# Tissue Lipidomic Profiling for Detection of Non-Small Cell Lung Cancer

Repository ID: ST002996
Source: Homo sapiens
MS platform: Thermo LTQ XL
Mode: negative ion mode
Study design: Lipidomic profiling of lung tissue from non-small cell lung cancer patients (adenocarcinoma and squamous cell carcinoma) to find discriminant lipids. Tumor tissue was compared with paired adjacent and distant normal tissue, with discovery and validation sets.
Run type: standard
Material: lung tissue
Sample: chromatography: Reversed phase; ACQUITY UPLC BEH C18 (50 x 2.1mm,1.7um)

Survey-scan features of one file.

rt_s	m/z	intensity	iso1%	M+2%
876	163.0506	4.2e4	-	-
876	134.8935	4.0e4	-	-
876	252.0388	3.8e4	-	-
876	253.0932	3.0e4	-	-
877	195.0504	4.3e4	-	-
877	308.9519	4.1e4	-	-
877	472.1317	4.1e4	-	-
877	143.0241	2.9e4	-	-
879	141.0192	5.7e4	-	-
879	649.0367	4.6e4	-	-
879	168.0196	3.8e4	-	-
879	229.0814	3.4e4	-	-
879	104.0241	3.0e4	-	-
880	308.9166	4.0e4	-	-
880	178.8878	3.5e4	-	-
880	151.0392	2.9e4	-	-
881	778.6546	5.5e4	-	-
881	175.9588	4.7e4	-	-
881	507.1115	4.0e4	-	-
881	116.0341	3.3e4	-	-
881	453.0868	3.3e4	-	-
881	134.9868	3.2e4	-	-
881	177.0187	2.6e4	-	-
882	271.9574	5.4e4	-	-
882	163.0141	5.2e4	-	-
882	182.0353	5.0e4	-	-
882	323.0601	4.7e4	-	-
882	771.6859	4.6e4	-	-
882	182.0786	4.4e4	-	-
882	163.0392	3.9e4	-	-
882	248.0574	3.5e4	-	-
882	626.9123	3.4e4	-	-
882	318.7376	3.0e4	-	-
883	790.6555	5.7e4	-	-
883	265.9510	4.5e4	-	-
883	159.0661	3.8e4	-	-
883	340.1303	3.7e4	-	-
883	183.0042	3.0e4	-	-
884	722.6682	5.3e4	-	-
884	120.0555	4.8e4	-	-
